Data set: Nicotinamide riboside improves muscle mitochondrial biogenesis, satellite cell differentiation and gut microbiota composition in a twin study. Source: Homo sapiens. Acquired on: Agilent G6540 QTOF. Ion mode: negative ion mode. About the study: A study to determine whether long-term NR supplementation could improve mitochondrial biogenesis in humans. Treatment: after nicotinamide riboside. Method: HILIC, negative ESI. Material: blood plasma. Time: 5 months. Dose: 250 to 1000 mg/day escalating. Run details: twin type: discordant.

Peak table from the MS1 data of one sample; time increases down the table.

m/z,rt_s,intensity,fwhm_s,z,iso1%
991.010,696,8.3e2,35,-,-
785.000,696,8.0e2,11,-,-
936.998,696,7.9e2,7,-,-
652.995,697,1.1e3,6,-,-
705.002,697,1.1e3,79,-,-
903.007,697,1.0e3,28,-,-
911.005,697,8.8e2,9,-,-
756.997,697,8.7e2,7,-,-
919.009,697,8.4e2,28,-,-
608.998,698,1.1e3,33,-,-
763.005,698,1.1e3,61,-,-
497.002,698,1.0e3,12,-,-
1049.002,698,9.8e2,9,-,-
881.006,698,9.4e2,52,-,-
228.995,698,8.9e2,6,-,-
281.004,698,8.6e2,6,-,-
529.002,698,1.1e3,7,-,-
626.999,698,1.1e3,20,-,-
661.006,698,1.1e3,12,-,-
665.006,698,9.7e2,2,-,-
811.011,698,8.2e2,6,-,-
615.001,699,1.2e3,38,-,-
316.990,699,1.2e3,15,-,-
488.992,699,1.2e3,7,-,-
330.995,699,1.1e3,6,-,-
729.004,699,1.1e3,64,-,-
242.988,699,1.1e3,34,-,-
402.991,699,1.0e3,7,-,-
272.993,699,9.8e2,8,-,-
830.996,699,9.3e2,6,-,-
957.006,699,8.7e2,50,-,-
803.001,699,8.7e2,13,-,-
342.985,700,1.2e3,7,-,-
586.995,700,1.1e3,9,-,-
735.003,700,1.1e3,31,-,-
673.004,700,1.1e3,5,-,-
646.996,700,1.1e3,9,-,-
571.004,700,1.0e3,4,-,-
372.994,700,1.0e3,7,-,-
791.004,701,1.2e3,29,-,-
258.997,701,1.0e3,21,-,-
685.005,701,9.4e2,4,-,-
863.002,701,8.7e2,44,-,-
568.996,701,1.2e3,5,-,-
578.996,701,1.2e3,14,-,-
820.995,701,9.4e2,6,-,-
945.008,701,8.2e2,12,-,-
438.992,702,1.2e3,10,-,-
436.999,702,1.1e3,14,-,-
601.002,702,1.0e3,10,-,-
857.006,702,9.8e2,56,-,-
636.996,702,9.5e2,8,1,58
743.010,702,9.5e2,19,-,-
360.990,702,9.3e2,6,-,-
741.010,702,8.5e2,3,-,-
701.000,703,1.2e3,7,-,-
593.002,703,1.2e3,12,-,-
759.002,703,1.1e3,32,-,-
366.993,703,1.1e3,41,-,-
291.007,703,9.0e2,10,-,-
560.991,703,9.0e2,7,-,-
494.989,703,8.5e2,4,-,-
306.999,703,1.1e3,9,-,-
827.004,703,1.0e3,51,-,-
849.005,703,9.7e2,19,-,-
224.995,703,9.0e2,4,-,-
963.022,703,7.9e2,6,-,-
236.980,704,1.1e3,9,-,-
901.002,704,1.1e3,13,-,-
594.990,704,1.0e3,4,-,-
925.007,704,9.8e2,29,-,-
921.008,704,9.0e2,59,-,-
474.992,704,8.3e2,7,-,-
559.000,704,1.1e3,5,-,-
525.002,704,1.1e3,6,-,-
398.998,704,1.0e3,19,-,-
973.006,704,9.6e2,36,-,-
737.009,704,8.6e2,18,-,-
899.009,704,7.9e2,35,-,-
733.003,705,1.2e3,52,-,-
663.003,705,1.2e3,20,-,-
653.003,705,1.2e3,23,-,-
508.989,705,1.1e3,6,-,-
765.002,705,1.1e3,73,-,-
569.003,705,1.0e3,6,-,-
836.995,705,9.1e2,9,-,-
638.988,705,8.1e2,6,-,-
845.000,705,8.0e2,6,-,-
368.988,706,1.2e3,18,-,-
794.992,706,1.1e3,3,-,-
745.009,706,1.1e3,4,-,-
262.997,706,8.9e2,5,-,-
574.994,706,8.8e2,8,-,-
933.006,706,8.3e2,35,-,-
542.997,706,1.2e3,11,-,-
689.002,706,1.1e3,12,-,-
953.012,706,8.9e2,21,-,-
861.003,706,8.7e2,5,-,-
701.009,706,8.3e2,4,-,-
943.010,706,8.2e2,20,-,-
578.999,707,1.2e3,29,-,-
656.997,707,1.1e3,8,-,-
649.002,707,1.1e3,13,-,-
777.002,707,9.0e2,37,-,-
941.004,707,8.0e2,27,-,-
318.990,707,1.2e3,6,-,-
520.995,707,1.2e3,18,-,-
783.008,707,1.1e3,20,-,-
450.997,707,1.1e3,5,-,-
259.002,707,1.0e3,11,-,-
823.002,707,9.8e2,9,-,-
246.982,707,9.8e2,6,-,-
739.000,707,9.3e2,18,-,-
813.004,707,9.1e2,23,-,-
803.008,707,8.2e2,20,-,-
305.000,707,8.0e2,6,-,-
675.008,707,7.9e2,6,-,-
487.003,708,1.2e3,5,-,-
278.991,708,1.2e3,17,-,-
456.991,708,1.2e3,4,-,-
825.008,708,1.1e3,6,-,-
212.997,708,7.8e2,12,-,-
400.996,709,1.2e3,6,-,-
420.997,709,1.0e3,6,-,-
741.000,709,1.0e3,11,-,-
717.007,709,9.7e2,9,-,-
935.009,709,8.0e2,29,-,-
513.004,709,9.3e2,10,-,-
474.996,710,1.2e3,33,-,-
478.992,710,9.2e2,4,-,-
882.997,710,8.6e2,6,-,-
947.013,710,8.1e2,32,-,-
711.003,711,1.2e3,29,-,-
682.995,711,1.1e3,12,-,-
671.004,711,1.1e3,6,-,-
560.999,711,1.1e3,13,-,-
286.991,711,9.4e2,9,-,-
293.176,711,8.4e2,14,-,-
510.996,711,1.2e3,24,-,-
568.992,711,1.2e3,6,-,-
824.996,711,1.0e3,6,-,-
236.980,711,9.8e2,24,-,-
641.006,711,9.8e2,4,-,-
446.997,712,1.2e3,13,-,-
334.988,712,1.0e3,10,-,-
428.994,712,1.2e3,27,-,-
380.993,712,1.2e3,3,-,-
661.002,712,1.1e3,13,-,-
672.994,712,9.3e2,5,-,-
881.015,712,8.8e2,7,-,-
901.010,712,8.7e2,28,-,-
971.010,712,8.1e2,10,-,-
284.999,712,7.8e2,12,-,-
442.996,713,1.2e3,41,-,-
404.996,713,1.2e3,4,-,-
609.001,713,1.1e3,7,-,-
434.999,713,1.1e3,5,-,-
683.003,713,1.1e3,23,-,-
697.000,713,1.1e3,13,-,-
891.010,713,9.4e2,7,-,-
240.991,713,8.4e2,4,-,-
969.010,713,8.3e2,41,-,-
693.000,714,1.2e3,74,-,-
587.004,714,1.1e3,8,-,-
915.004,714,9.5e2,50,-,-
895.010,714,8.9e2,12,-,-
478.998,714,1.2e3,23,-,-
631.001,714,1.2e3,56,-,-
396.989,714,1.1e3,7,-,-
488.998,714,1.0e3,10,-,-
610.996,714,1.0e3,8,-,-
795.003,714,9.8e2,9,-,-
748.999,714,8.3e2,10,-,-
484.997,715,1.2e3,38,-,-
230.986,715,9.7e2,7,-,-
1049.015,715,7.9e2,15,-,-
570.997,715,1.1e3,18,-,-
670.997,715,1.0e3,14,-,-
815.013,715,9.7e2,9,-,-
844.997,715,9.7e2,5,-,-
741.008,715,9.1e2,12,-,-
284.995,715,8.0e2,12,-,-
873.006,715,7.9e2,4,-,-
626.996,716,1.1e3,10,-,-
639.003,716,1.1e3,13,-,-
608.990,716,8.6e2,3,-,-
855.006,716,8.5e2,31,-,-
861.003,716,8.5e2,10,-,-
931.009,716,7.9e2,31,-,-
697.000,717,1.2e3,21,1,46
412.996,717,1.1e3,16,-,-
292.989,717,1.0e3,9,-,-
364.991,717,9.9e2,12,-,-
524.998,717,1.2e3,73,-,-
398.996,717,1.1e3,10,-,-
590.998,717,1.1e3,39,-,-
324.989,717,1.1e3,4,-,-
817.006,717,9.2e2,27,-,-
386.994,718,1.2e3,23,-,-
801.004,718,1.1e3,48,-,-
